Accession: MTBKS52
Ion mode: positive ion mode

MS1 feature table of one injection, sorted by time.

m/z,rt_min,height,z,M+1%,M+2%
1021.472,13.59,9.7e0,-,-,-
146.985,13.59,9.4e0,-,-,-
467.273,13.60,1.4e1,-,-,-
965.540,13.61,5.4e1,-,-,-
290.613,13.61,4.5e1,-,-,-
537.196,13.61,2.8e1,-,-,-
182.970,13.61,2.4e1,-,-,-
270.599,13.61,2.1e1,-,-,-
587.369,13.61,1.1e1,1,38,-
491.281,13.61,1.8e1,-,-,-
338.279,13.61,9.1e0,-,-,-
271.096,13.62,2.8e1,-,-,-
304.982,13.62,2.3e1,-,-,-
113.966,13.62,1.9e1,-,-,-
300.979,13.62,1.5e1,-,-,-
641.114,13.62,1.1e1,-,-,-
540.185,13.63,3.8e1,-,-,-
291.609,13.63,1.8e1,-,-,-
512.232,13.63,1.1e1,-,-,-
313.916,13.63,1.1e1,-,-,-
542.196,13.64,2.0e1,-,-,-
223.991,13.64,1.4e1,-,-,-
113.015,13.65,2.7e1,-,-,-
117.964,13.65,1.7e1,-,-,-
580.218,13.65,1.2e1,-,-,-
578.189,13.66,1.7e1,-,-,-
101.511,13.66,1.0e1,-,-,-
878.634,13.67,9.1e0,-,-,-
506.262,13.68,2.3e1,-,-,-
537.185,13.68,1.7e1,-,-,-
241.896,13.68,1.4e1,-,-,-
182.966,13.69,3.1e1,-,-,-
223.994,13.70,2.0e1,-,-,-
270.602,13.70,1.2e1,-,-,-
834.610,13.70,1.1e1,-,-,-
571.481,13.70,9.3e0,-,-,-
101.070,13.71,1.6e1,-,-,-
100.015,13.72,1.8e1,-,-,-
138.980,13.72,1.3e1,-,-,-
141.960,13.73,2.9e1,-,-,-
158.964,13.73,2.3e1,-,-,-
443.350,13.73,1.1e1,-,-,-
336.326,13.74,1.9e1,-,-,-
114.017,13.74,1.2e1,-,-,-
186.981,13.76,3.0e1,-,-,-
245.887,13.76,1.8e1,-,-,-
101.507,13.78,1.0e1,-,-,-
512.414,13.78,2.1e1,-,-,-
524.374,13.78,2.1e1,-,-,-
142.994,13.78,1.9e1,-,-,-
138.982,13.78,1.4e1,-,-,-
496.425,13.78,9.4e0,-,-,-
165.987,13.79,1.7e1,-,-,-
223.991,13.80,1.8e1,-,-,-
137.966,13.80,1.5e1,-,-,-
399.309,13.80,1.1e1,-,-,-
241.888,13.81,2.5e1,-,-,-
165.994,13.81,1.6e1,-,-,-
256.917,13.82,2.0e1,-,-,-
417.246,13.82,1.3e1,-,-,-
186.982,13.83,3.7e1,-,-,-
113.018,13.83,3.6e1,-,-,-
113.965,13.83,1.5e1,-,-,-
117.964,13.83,1.3e1,-,-,-
115.967,13.85,3.6e1,-,-,-
158.969,13.85,2.7e1,-,-,-
429.311,13.85,1.5e1,-,-,-
110.020,13.86,2.8e1,-,-,-
284.914,13.86,1.8e1,-,-,-
746.562,13.86,1.5e1,-,-,-
142.990,13.87,2.0e1,-,-,-
424.373,13.87,1.6e1,-,-,-
408.369,13.88,1.8e1,-,-,-
144.988,13.88,1.6e1,-,-,-
245.886,13.89,2.1e1,-,-,-
702.528,13.89,1.0e1,-,-,-
707.489,13.90,1.1e1,-,-,-
443.330,13.90,9.6e0,-,-,-
145.958,13.92,2.6e1,-,-,-
156.994,13.93,1.0e1,-,-,-
286.911,13.93,9.4e0,-,-,-
313.900,13.94,9.6e0,-,-,-
113.967,13.95,1.6e1,-,-,-
101.510,13.95,1.2e1,-,-,-
182.195,13.97,9.1e0,-,-,-
223.991,13.99,2.2e1,-,-,-
100.959,13.99,9.1e0,-,-,-
114.019,14.00,1.0e1,-,-,-
186.979,14.04,3.8e1,-,-,-
102.127,14.04,1.0e1,-,-,-
223.992,14.05,2.5e1,-,-,-
286.917,14.05,1.0e1,-,-,-
572.478,14.06,1.1e1,-,-,-
110.019,14.07,2.2e1,-,-,-
101.508,14.07,1.9e1,-,-,-
337.282,14.09,3.0e1,-,-,-
138.982,14.09,1.1e1,-,-,-
125.974,14.10,9.1e0,-,-,-
352.326,14.10,2.0e1,-,-,-
443.348,14.10,1.3e1,-,-,-
